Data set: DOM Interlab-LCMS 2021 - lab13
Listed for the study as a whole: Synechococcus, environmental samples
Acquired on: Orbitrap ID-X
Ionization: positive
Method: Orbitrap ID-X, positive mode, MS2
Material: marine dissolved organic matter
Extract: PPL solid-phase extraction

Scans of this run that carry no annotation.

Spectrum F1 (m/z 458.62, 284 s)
458.65  59%, 441.58  54%, 424.55  31%, 423.58  27%, 423.55  100%, 405.56  35%, 405.52  52%, 395.53  27%, 387.49  24%, 377.50  49%

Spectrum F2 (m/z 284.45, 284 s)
284.50  18%, 284.47  8%, 284.44  4%, 267.41  26%, 161.24  6%, 133.22  15%, 117.17  100%, 89.15  18%, 87.13  3%, 59.11  24%

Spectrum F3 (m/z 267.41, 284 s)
267.44  12%, 267.40  5%, 250.36  3%, 207.32  2%, 161.24  2%, 133.22  12%, 117.17  100%, 89.15  22%, 87.13  4%, 59.11  42%

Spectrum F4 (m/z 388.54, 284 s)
388.60  100%, 388.56  53%, 371.50  29%, 353.47  44%, 353.44  23%, 335.44  31%, 325.45  21%, 325.41  20%, 307.42  25%, 89.15  23%

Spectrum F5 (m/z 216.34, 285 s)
199.29  100%, 181.27  11%, 163.24  38%, 153.24  15%, 135.21  50%, 117.19  12%, 107.19  6%, 107.16  6%, 93.16  34%, 91.14  10%

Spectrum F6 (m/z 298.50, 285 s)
298.50  100%, 298.48  11%, 298.46  11%, 298.42  6%, 280.47  55%, 280.43  5%, 280.40  5%, 238.34  6%, 235.33  5%, 152.26  5%

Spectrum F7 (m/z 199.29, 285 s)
182.27  23%, 164.24  71%, 154.25  22%, 136.22  100%, 118.19  30%, 115.09  22%, 108.20  15%, 94.17  72%, 93.16  31%, 92.15  22%

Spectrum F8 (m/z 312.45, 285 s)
312.53  41%, 312.49  28%, 312.45  100%, 266.40  78%, 248.37  22%, 220.35  17%, 193.31  16%, 161.26  22%, 95.18  14%, 74.10  18%

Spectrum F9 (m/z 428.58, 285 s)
428.58  47%, 411.54  73%, 393.54  42%, 393.51  100%, 375.52  33%, 375.48  48%, 365.49  36%, 347.46  50%, 333.43  26%, 319.43  27%

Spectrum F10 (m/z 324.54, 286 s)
324.54  87%, 324.50  29%, 324.47  14%, 310.46  58%, 307.43  9%, 295.42  9%, 293.40  13%, 266.43  81%, 251.39  100%, 124.24  39%

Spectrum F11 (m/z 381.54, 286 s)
366.48  34%, 365.50  100%, 364.50  66%, 351.47  53%, 347.46  64%, 329.47  32%, 329.43  45%, 319.43  54%, 180.24  34%, 83.13  35%

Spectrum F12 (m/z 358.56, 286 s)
358.56  36%, 341.52  53%, 177.29  13%, 175.27  11%, 147.21  12%, 133.22  48%, 131.20  13%, 103.14  100%, 89.15  71%, 87.13  37%

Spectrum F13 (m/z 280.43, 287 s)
280.50  11%, 280.47  55%, 280.43  100%, 280.39  12%, 262.40  20%, 248.37  12%, 234.38  10%, 220.35  14%, 202.32  24%, 174.30  11%

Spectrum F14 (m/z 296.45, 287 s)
296.52  12%, 296.48  47%, 296.45  100%, 296.41  2%, 278.45  2%, 278.41  2%, 278.38  2%, 264.38  2%, 222.37  4%, 162.26  24%

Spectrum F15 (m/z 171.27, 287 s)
153.24  100%, 135.21  31%, 125.22  55%, 111.19  25%, 107.19  57%, 95.14  13%, 93.16  43%, 91.14  11%, 81.15  17%, 79.13  9%

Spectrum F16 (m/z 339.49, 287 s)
339.57  18%, 339.53  86%, 339.49  100%, 322.45  25%, 321.46  24%, 307.43  28%, 294.43  13%, 290.39  15%, 262.37  13%, 173.54  13%

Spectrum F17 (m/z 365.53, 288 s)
365.58  100%, 365.53  90%, 365.50  26%, 348.45  9%, 347.50  12%, 347.47  12%, 333.52  27%, 333.47  10%, 333.44  21%, 160.26  13%

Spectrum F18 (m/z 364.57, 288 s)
364.57  100%, 364.54  16%, 364.50  7%, 347.50  5%, 347.47  4%, 333.52  6%, 333.47  3%, 333.44  5%, 332.51  29%, 124.24  4%

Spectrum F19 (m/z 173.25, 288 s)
159.22  8%, 141.19  11%, 127.20  42%, 123.17  51%, 113.17  36%, 95.14  43%, 85.15  100%, 79.13  18%, 71.12  30%, 67.12  61%

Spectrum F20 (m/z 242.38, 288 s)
242.38  51%, 182.30  79%, 168.27  5%, 150.24  12%, 126.18  4%, 122.22  100%, 95.18  16%, 93.16  4%, 88.13  9%, 80.13  7%

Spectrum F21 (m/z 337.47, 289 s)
337.55  18%, 337.51  54%, 337.47  100%, 320.43  8%, 319.45  13%, 305.45  6%, 305.42  25%, 287.39  19%, 277.39  9%, 273.36  7%

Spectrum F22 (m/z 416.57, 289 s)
416.62  71%, 399.52  57%, 381.53  39%, 381.50  100%, 363.50  29%, 363.47  62%, 353.47  38%, 335.44  40%, 317.42  28%, 239.39  82%

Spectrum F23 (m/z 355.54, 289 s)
355.54  100%, 340.50  11%, 338.46  6%, 321.45  5%, 321.41  4%, 309.45  4%, 281.43  7%, 280.42  8%, 173.54  4%, 127.16  3%

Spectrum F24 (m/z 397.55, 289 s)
397.59  100%, 397.56  79%, 381.50  33%, 380.51  64%, 379.53  35%, 365.50  26%, 363.50  29%, 363.47  42%, 345.48  27%, 173.54  31%

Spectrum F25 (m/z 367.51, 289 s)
367.59  33%, 367.55  100%, 367.51  51%, 350.47  24%, 349.49  23%, 335.46  23%, 333.46  12%, 322.45  12%, 290.39  12%, 164.23  13%

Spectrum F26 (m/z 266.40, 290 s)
266.48  17%, 266.44  54%, 266.40  47%, 266.37  23%, 266.34  25%, 248.37  100%, 234.34  16%, 234.31  11%, 230.35  18%, 216.32  10%

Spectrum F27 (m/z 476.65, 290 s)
476.74  12%, 476.70  15%, 476.67  26%, 441.58  14%, 423.55  12%, 328.53  11%, 327.53  100%, 173.54  15%, 133.22  30%, 89.15  40%

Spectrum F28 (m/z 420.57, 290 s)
420.66  60%, 420.62  100%, 420.59  71%, 420.55  16%, 403.55  37%, 385.49  19%, 367.50  16%, 367.47  23%, 361.50  15%, 149.17  15%

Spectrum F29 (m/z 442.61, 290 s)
442.65  35%, 442.61  45%, 425.57  68%, 407.54  100%, 407.50  30%, 389.51  62%, 379.52  29%, 361.49  44%, 343.46  30%, 173.54  35%

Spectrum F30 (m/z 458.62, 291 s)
458.65  59%, 458.62  27%, 441.58  67%, 423.58  41%, 423.55  100%, 405.52  69%, 395.53  33%, 377.50  43%, 363.47  28%, 359.47  27%

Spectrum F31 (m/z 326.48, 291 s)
326.56  10%, 326.52  27%, 326.48  100%, 308.45  10%, 280.43  11%, 266.40  24%, 234.34  7%, 207.31  11%, 206.32  8%, 88.13  26%

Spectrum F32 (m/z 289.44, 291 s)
289.44  28%, 289.41  9%, 271.38  14%, 258.39  4%, 257.38  100%, 242.35  4%, 229.36  14%, 214.32  4%, 150.24  3%

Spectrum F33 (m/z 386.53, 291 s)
371.50  39%, 353.47  100%, 353.44  30%, 335.48  32%, 335.44  64%, 325.41  29%, 307.42  55%, 289.39  37%, 199.38  31%, 86.18  64%

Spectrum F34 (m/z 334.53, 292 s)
334.57  3%, 334.53  100%, 334.50  9%, 334.48  2%, 334.46  2%, 317.46  2%, 316.44  4%, 303.43  2%, 290.50  2%, 176.32  9%

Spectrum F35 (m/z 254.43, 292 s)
254.43  100%, 254.39  7%, 254.35  3%, 236.40  16%, 236.36  4%, 222.30  4%, 218.37  18%, 198.28  9%, 152.26  3%, 114.20  4%

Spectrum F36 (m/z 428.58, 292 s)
428.58  52%, 411.63  42%, 411.54  70%, 393.54  39%, 393.51  100%, 375.48  47%, 365.49  36%, 347.46  41%, 173.25  46%, 133.22  32%

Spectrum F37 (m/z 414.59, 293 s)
397.54  59%, 397.51  74%, 379.51  91%, 379.48  100%, 361.49  65%, 351.46  49%, 333.46  51%, 333.43  43%, 315.43  35%, 239.29  44%

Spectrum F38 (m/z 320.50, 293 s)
320.54  43%, 320.50  100%, 320.47  44%, 320.43  5%, 303.43  6%, 289.40  9%, 279.41  4%, 261.38  4%, 213.34  4%, 190.31  3%

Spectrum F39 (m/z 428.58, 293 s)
413.55  38%, 413.52  21%, 395.53  100%, 395.49  26%, 377.50  51%, 367.50  31%, 349.47  48%, 335.44  21%, 331.45  29%, 303.42  21%

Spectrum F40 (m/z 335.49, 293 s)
335.57  3%, 335.54  100%, 335.49  51%, 335.46  15%, 318.45  9%, 317.46  7%, 317.43  5%, 303.44  8%, 275.38  3%, 177.32  4%

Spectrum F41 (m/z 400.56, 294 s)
385.53  64%, 385.49  70%, 367.50  95%, 367.47  100%, 349.47  75%, 349.44  61%, 339.44  65%, 321.45  57%, 321.42  53%, 303.42  54%

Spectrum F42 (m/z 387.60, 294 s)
387.60  100%, 387.54  5%, 372.56  11%, 353.47  6%, 335.44  4%, 313.49  4%, 286.43  4%, 285.43  36%, 244.35  3%, 129.22  4%

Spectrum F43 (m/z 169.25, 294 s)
169.25  96%, 151.23  23%, 141.23  100%, 127.20  59%, 123.20  78%, 111.15  92%, 109.17  82%, 95.18  47%, 81.15  43%, 69.10  37%

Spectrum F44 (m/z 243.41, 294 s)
243.41  9%, 243.39  5%, 243.35  11%, 141.23  2%, 130.22  100%, 123.20  2%, 86.18  33%, 70.13  23%, 69.14  4%

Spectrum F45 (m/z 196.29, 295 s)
196.33  15%, 196.29  100%, 196.26  45%, 155.22  25%, 137.22  17%, 132.10  20%, 114.08  87%, 95.14  25%, 91.04  18%, 73.01  28%

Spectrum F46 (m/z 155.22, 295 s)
155.22  15%, 127.20  11%, 114.20  100%, 114.08  14%, 95.14  48%, 85.15  16%, 79.13  12%, 73.01  12%, 67.12  24%, 55.07  10%

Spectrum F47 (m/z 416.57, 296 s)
416.62  34%, 416.59  26%, 399.52  51%, 381.53  33%, 381.50  100%, 363.50  31%, 363.47  51%, 353.47  34%, 335.44  44%, 317.42  24%

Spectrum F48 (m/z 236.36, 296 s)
236.43  25%, 236.40  71%, 236.36  100%, 236.33  11%, 218.33  19%, 204.30  9%, 194.27  9%, 176.28  9%, 173.54  15%, 105.17  34%

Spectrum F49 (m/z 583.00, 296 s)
582.83  9%, 566.76  9%, 341.60  20%, 340.60  100%, 323.57  8%, 322.57  35%, 243.41  17%, 173.54  52%, 170.25  14%, 130.22  18%

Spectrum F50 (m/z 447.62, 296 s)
447.66  85%, 447.62  100%, 447.58  21%, 429.59  21%, 416.56  32%, 413.55  36%, 413.52  37%, 395.53  39%, 395.49  20%, 367.47  25%

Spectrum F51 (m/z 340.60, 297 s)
340.60  100%, 323.57  12%, 322.57  85%, 227.40  23%, 226.42  7%, 210.38  3%, 209.37  48%, 114.20  23%, 113.22  8%, 96.18  17%

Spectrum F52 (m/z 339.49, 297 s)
339.57  6%, 339.53  8%, 339.49  7%, 322.57  100%, 227.40  30%, 226.42  7%, 209.37  57%, 114.20  24%, 113.22  12%, 96.18  19%

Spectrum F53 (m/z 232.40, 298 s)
232.40  84%, 232.36  27%, 201.27  35%, 183.25  84%, 165.22  32%, 155.22  48%, 137.20  48%, 115.15  41%, 99.14  60%, 85.11  100%

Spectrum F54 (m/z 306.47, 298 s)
306.51  38%, 306.47  100%, 306.44  7%, 289.44  6%, 288.45  17%, 274.42  19%, 262.48  6%, 256.39  12%, 228.36  9%, 96.18  11%

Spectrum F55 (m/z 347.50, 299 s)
347.55  4%, 347.51  40%, 316.45  18%, 315.45  100%, 287.42  5%, 283.39  5%, 255.37  4%, 242.34  7%, 241.34  18%, 214.32  3%

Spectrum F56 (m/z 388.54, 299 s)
388.60  11%, 372.60  5%, 371.60  65%, 353.47  4%, 327.53  5%, 283.46  5%, 221.36  4%, 177.29  24%, 133.22  73%, 89.15  100%

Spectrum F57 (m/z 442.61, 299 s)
442.61  34%, 425.57  60%, 425.53  24%, 407.54  100%, 407.50  29%, 389.51  59%, 379.52  29%, 361.49  44%, 315.44  23%, 173.55  23%

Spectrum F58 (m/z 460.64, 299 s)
460.69  48%, 460.66  100%, 443.59  44%, 425.57  96%, 425.53  44%, 407.54  73%, 407.50  42%, 379.51  49%, 361.49  46%, 283.46  47%

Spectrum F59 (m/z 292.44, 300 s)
292.52  12%, 292.48  100%, 292.44  100%, 292.41  8%, 275.41  6%, 274.42  7%, 274.38  8%, 260.39  6%, 241.37  6%, 240.36  8%

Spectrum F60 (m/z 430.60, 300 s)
430.65  34%, 430.62  29%, 430.59  41%, 413.55  51%, 395.53  100%, 395.49  36%, 377.50  67%, 367.50  33%, 349.47  47%, 331.45  33%
